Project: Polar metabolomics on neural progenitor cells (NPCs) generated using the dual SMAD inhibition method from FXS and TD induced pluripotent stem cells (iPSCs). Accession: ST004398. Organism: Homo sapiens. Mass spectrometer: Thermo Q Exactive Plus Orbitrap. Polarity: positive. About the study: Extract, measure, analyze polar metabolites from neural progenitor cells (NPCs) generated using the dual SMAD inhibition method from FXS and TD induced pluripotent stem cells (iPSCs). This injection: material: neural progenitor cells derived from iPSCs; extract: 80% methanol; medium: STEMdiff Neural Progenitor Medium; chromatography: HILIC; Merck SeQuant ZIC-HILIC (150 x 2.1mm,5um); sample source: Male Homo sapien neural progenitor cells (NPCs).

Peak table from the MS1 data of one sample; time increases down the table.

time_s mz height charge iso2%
573 97.084 3.8e4 - -
574 209.059 3.4e5 - -
574 476.827 1.6e5 - -
574 109.029 1.4e5 - -
574 256.048 1.3e5 - -
574 573.820 1.2e5 - -
574 654.770 1.1e5 - -
574 460.824 1.0e5 - -
574 269.099 1.0e5 - -
574 430.862 7.2e4 - -
574 123.081 5.3e4 - -
574 176.092 4.6e4 - -
574 181.122 4.3e4 - -
574 120.056 4.1e4 - -
574 128.082 3.7e4 - -
576 248.076 3.8e5 - -
576 461.918 1.6e5 - -
576 658.741 1.2e5 - -
576 353.920 1.1e5 - -
576 578.775 9.8e4 - -
576 126.091 6.2e4 - -
576 168.102 4.1e4 - -
577 290.146 1.9e5 - -
577 235.075 1.4e5 - -
577 240.053 8.3e4 - -
577 681.970 6.6e4 - -
577 153.077 5.6e4 - -
577 184.097 4.5e4 - -
577 197.128 4.0e4 - -
577 232.169 3.8e4 - -
577 338.890 3.5e4 - -
579 638.927 2.2e5 - -
579 224.073 9.7e4 - -
579 660.909 6.7e4 - -
579 378.966 5.7e4 - -
579 122.060 5.4e4 - -
579 236.149 5.1e4 - -
579 204.007 4.5e4 - -
579 300.217 4.3e4 - -
580 319.072 6.0e5 1 -
580 245.056 5.5e5 - -
580 134.027 4.3e5 - -
580 267.064 3.3e5 - -
580 262.139 1.5e5 - -
580 396.861 1.4e5 - -
580 280.990 1.0e5 - -
580 322.016 8.3e4 - -
580 171.005 7.0e4 - -
580 367.116 6.8e4 - -
580 270.315 6.0e4 - -
580 205.086 5.8e4 - -
580 474.948 5.4e4 - -
580 133.105 4.9e4 - -
580 171.157 4.7e4 - -
580 113.060 4.4e4 - -
580 157.170 4.0e4 - -
581 320.021 2.0e5 - -
581 278.994 2.0e5 - -
581 385.127 1.6e5 - -
581 376.971 1.4e5 - -
581 304.161 7.9e4 - -
581 341.054 7.5e4 - -
581 116.053 7.0e4 - -
583 243.026 2.2e5 - -
583 261.037 1.0e5 - -
583 261.030 7.5e4 - -
583 267.038 4.9e4 - -
583 210.149 4.4e4 - -
584 389.132 4.0e5 - -
584 112.051 3.9e5 - -
584 219.005 1.4e5 - -
584 588.086 7.8e4 - -
584 128.144 5.5e4 - -
584 132.115 5.2e4 - -
584 174.112 4.7e4 - -
584 168.138 4.3e4 - -
584 183.149 4.2e4 - -
586 292.102 3.7e5 1 -
586 346.041 2.7e5 - -
586 469.049 1.3e5 - -
586 237.016 8.6e4 - -
586 190.071 8.5e4 - -
586 498.809 7.1e4 - -
586 283.967 4.7e4 - -
587 256.928 3.9e5 - -
587 296.097 1.2e5 - -
587 313.029 1.1e5 - -
587 436.866 1.0e5 - -
587 336.105 9.8e4 - -
587 277.103 8.4e4 - -
587 164.115 6.2e4 - -
587 394.091 5.9e4 - -
587 418.843 5.9e4 - -
587 87.100 5.4e4 - -
587 135.080 5.4e4 - -
587 169.122 4.7e4 - -
587 362.211 4.6e4 - -
589 273.037 2.5e5 - -
589 358.876 2.4e5 - -
589 278.910 1.8e5 - -
589 206.055 8.0e4 - -
589 456.840 7.9e4 - -
589 226.122 5.3e4 - -
589 436.342 5.2e4 - -
589 225.196 5.1e4 - -
589 128.082 4.4e4 - -
590 205.082 2.4e5 - -
590 276.155 1.8e5 - -
590 401.918 8.7e4 - -
590 408.272 8.0e4 - -
590 185.990 7.4e4 - -
590 316.894 7.2e4 - -
590 461.187 5.8e4 - -
590 285.200 5.0e4 - -
590 160.043 4.7e4 - -
591 455.090 1.3e5 - -
591 212.105 7.6e4 - -
591 485.100 7.2e4 - -
591 103.087 5.0e4 - -
591 131.123 5.0e4 - -
591 669.917 5.0e4 - -
591 213.185 4.9e4 - -
591 200.128 4.3e4 - -
593 214.099 8.9e4 - -
593 104.112 6.8e4 - -
593 544.457 5.5e4 - -
593 562.155 4.8e4 - -
593 167.118 4.7e4 - -
593 105.070 4.5e4 - -
593 181.122 3.9e4 - -
593 284.295 3.6e4 - -
594 198.027 5.0e5 - -
594 103.062 2.8e5 - -
594 303.047 2.3e5 - -
594 104.111 1.6e5 - -
594 186.016 6.3e4 - -
594 165.091 5.3e4 - -
594 708.510 5.2e4 - -
594 195.138 5.1e4 - -
594 188.092 5.0e4 - -
594 157.170 4.4e4 - -
594 86.035 4.4e4 - -
596 570.999 4.2e5 1 16
596 529.987 2.8e5 - -
596 725.926 2.5e5 1 22
596 649.022 9.5e4 - -
596 612.120 7.3e4 - -
596 213.094 6.6e4 - -
596 267.159 4.7e4 - -
597 627.949 3.5e5 1 16
597 267.173 1.5e5 - -
597 97.029 1.5e5 - -
597 567.970 1.4e5 - -
597 567.062 1.2e5 - -
597 388.181 1.0e5 - -
597 747.908 8.3e4 - -
597 164.093 5.9e4 - -
597 912.004 5.1e4 - -
597 181.097 5.0e4 - -
597 545.959 4.2e4 - -
597 137.107 4.1e4 - -
599 589.044 3.5e5 1 -
599 553.061 8.9e4 - -
599 359.085 8.7e4 - -
599 551.968 5.4e4 - -
599 153.066 4.7e4 - -
599 324.216 4.1e4 - -
600 222.116 5.3e5 - -
600 426.991 1.3e5 - -
600 611.026 9.1e4 - -
600 136.112 5.1e4 - -
600 107.071 4.9e4 - -
600 348.140 4.6e4 - -
600 178.071 4.6e4 - -
600 171.157 4.2e4 - -
601 191.066 4.9e5 - -
601 176.038 2.5e5 - -
601 618.198 1.9e5 - -
601 398.068 1.8e5 - -
601 706.225 1.5e5 - -
601 366.096 1.4e5 - -
601 139.098 1.1e5 - -
601 295.150 8.1e4 - -
601 266.109 5.0e4 - -
601 213.148 4.6e4 - -
603 144.048 3.9e5 - -
603 617.947 2.5e5 - -
603 309.165 2.4e5 - -
603 319.113 1.8e5 - -
603 215.154 1.3e5 - -
603 313.112 1.1e5 - -
603 274.014 9.6e4 - -
603 87.100 7.6e4 - -
603 257.153 6.5e4 - -
603 223.173 5.8e4 - -
603 213.048 5.2e4 - -
603 133.097 4.7e4 - -
603 210.149 4.2e4 - -
603 138.091 4.1e4 - -
604 364.065 1.5e5 - -
604 364.171 1.3e5 - -
604 706.081 1.2e5 - -
604 705.938 9.4e4 - -
604 418.842 6.4e4 - -
604 168.102 4.4e4 - -
606 205.154 3.0e5 - -
606 618.073 1.9e5 - -
606 538.083 1.8e5 - -
606 617.822 1.4e5 2 -
606 169.097 5.3e4 - -
606 365.105 4.3e4 - -
607 617.696 8.4e4 - -
607 343.040 8.3e4 - -
607 270.315 4.7e4 - -
607 289.114 4.7e4 - -
607 113.060 4.2e4 - -
607 158.922 3.5e4 - -
609 177.051 3.4e5 - -
609 134.045 3.3e5 - -
609 262.907 1.3e5 - -
609 199.033 1.0e5 - -
609 150.027 4.8e4 - -
609 183.975 4.4e4 - -
609 169.122 4.1e4 - -
610 283.019 5.8e5 - -
610 127.039 3.8e5 - -
610 225.016 3.5e5 - -
610 98.985 2.9e5 - -
610 261.037 2.4e5 - -
610 207.005 1.9e5 - -
610 333.058 1.5e5 - -
610 109.029 7.8e4 - -
610 127.050 5.7e4 - -
610 126.128 5.1e4 - -
610 159.100 3.9e4 - -
612 243.026 2.5e5 - -
612 278.063 1.5e5 - -
612 140.011 7.5e4 - -
612 223.154 5.0e4 - -
613 87.092 5.6e5 - -
613 427.095 3.7e5 - -
613 375.114 1.5e5 - -
613 706.511 6.5e4 - -
613 115.050 6.3e4 - -
613 214.253 5.8e4 - -
613 125.096 4.8e4 - -
613 146.154 4.7e4 - -
614 523.021 1.2e5 - -
614 227.200 6.1e4 - -
614 85.029 5.8e4 - -
614 516.426 5.5e4 - -
614 88.038 5.1e4 - -
614 114.128 4.9e4 - -
614 122.060 4.7e4 - -
616 447.039 2.1e5 - -
616 88.040 1.8e5 - -
616 647.144 1.7e5 - -
616 187.000 1.6e5 - -
616 425.044 1.2e5 - -
616 87.538 7.8e4 - -
616 185.056 7.5e4 - -
616 475.203 7.1e4 - -
616 449.076 7.1e4 - -
616 160.097 6.5e4 - -
616 154.050 5.5e4 - -
616 197.153 5.1e4 - -
616 157.061 4.9e4 - -
616 121.101 4.3e4 - -
616 436.342 4.2e4 - -
617 263.087 5.3e5 - -
617 269.077 5.1e5 1 -
617 241.082 4.3e5 - -
617 609.188 3.8e5 1 -
617 277.103 3.3e5 - -
617 446.117 3.2e5 - -
617 378.186 2.9e5 1 -
617 70.130 2.9e5 - -
617 408.161 2.8e5 - -
617 404.202 2.6e5 - -
617 245.076 2.3e5 - -
617 653.153 1.7e5 - -
617 392.166 1.5e5 - -
617 76.274 1.4e5 - -
617 70.129 9.6e4 - -
617 195.076 9.4e4 - -
617 368.093 8.5e4 - -
617 391.182 7.0e4 - -
617 70.241 7.0e4 - -
617 123.092 5.8e4 - -
617 300.217 4.8e4 - -
619 88.039 1.6e5 - -
619 136.039 1.2e5 - -
619 545.003 8.1e4 - -
619 238.180 8.0e4 - -
619 544.457 6.3e4 - -
619 81.616 6.1e4 - -
619 626.215 5.5e4 - -
619 285.200 5.0e4 - -
619 278.211 4.9e4 - -
620 366.150 1.7e5 - -
620 404.095 1.2e5 - -
620 188.129 7.6e4 - -
620 139.050 6.2e4 - -
620 112.112 5.2e4 - -
621 349.062 1.9e5 - -
621 208.982 1.1e5 - -
621 404.025 1.0e5 - -
621 215.154 8.5e4 - -
621 129.139 5.7e4 - -
621 183.149 5.3e4 - -
623 259.957 5.7e4 - -
623 230.964 5.0e4 - -
624 290.146 2.8e5 - -
624 262.139 6.7e4 - -
624 207.138 4.9e4 - -
626 436.866 7.7e4 - -
626 206.055 7.2e4 - -
626 324.217 5.3e4 - -
626 254.939 4.9e4 - -
626 188.092 4.6e4 - -
626 127.050 3.7e4 - -
626 418.842 3.2e4 - -
627 336.140 4.5e5 - -
627 164.930 1.3e5 - -
627 313.064 1.1e5 - -
627 281.939 5.6e4 - -
627 456.840 4.8e4 - -
629 291.082 2.6e5 - -
629 709.790 2.3e5 - -
629 134.045 1.4e5 - -
629 379.916 1.1e5 - -
629 484.276 7.9e4 - -
629 827.753 6.4e4 - -
629 458.849 6.3e4 - -
629 382.865 4.5e4 - -
629 82.066 4.4e4 - -
629 439.882 4.3e4 - -
629 270.315 4.3e4 - -
629 244.033 4.2e4 - -
629 170.092 4.1e4 - -
629 252.993 4.1e4 - -
629 169.122 4.1e4 - -
629 241.180 3.8e4 - -
629 130.123 3.8e4 - -
630 175.144 2.0e5 - -
630 621.318 1.9e5 - -
630 290.098 1.6e5 - -
630 261.037 1.4e5 - -
630 827.921 9.7e4 3 -
630 417.068 6.2e4 - -
630 245.056 6.2e4 - -
630 164.093 5.6e4 - -
630 993.704 5.5e4 - -
630 322.873 5.4e4 - -
630 399.890 5.0e4 - -
630 402.840 4.7e4 - -
630 240.925 4.7e4 - -
630 187.181 3.9e4 - -
630 280.984 3.9e4 - -
632 710.077 3.2e5 - -
632 340.081 2.4e5 - -
632 621.443 2.1e5 - -
632 710.363 2.1e5 - -
632 300.891 1.8e5 - -
632 380.858 1.7e5 - -
632 621.193 1.4e5 2 -
632 220.925 1.3e5 - -
632 709.647 1.0e5 1 -
632 440.824 6.9e4 - -
632 358.876 6.8e4 - -
632 362.062 5.5e4 - -
632 185.990 5.0e4 - -
632 124.938 3.5e4 - -
632 273.189 3.5e4 - -
633 709.934 3.6e5 - -
633 262.907 2.3e5 - -
633 621.568 1.5e5 - -
633 221.017 5.8e4 - -
633 322.965 5.4e4 - -
633 496.833 4.5e4 - -
633 181.097 4.4e4 - -
633 251.185 3.8e4 - -
633 236.149 3.6e4 - -
634 218.984 1.4e5 - -
634 828.422 1.2e5 - -
634 183.975 6.0e4 - -
634 171.142 4.1e4 - -
634 204.087 4.1e4 - -
636 710.220 2.6e5 - -
636 710.506 1.1e5 - -
636 621.067 7.6e4 - -
636 158.922 7.2e4 - -
636 212.105 4.8e4 - -
636 303.921 4.7e4 - -
636 217.950 4.5e4 - -
636 275.934 3.9e4 - -
636 200.128 3.5e4 - -
637 300.983 1.7e5 - -
637 330.073 1.3e5 - -
637 260.020 1.2e5 - -
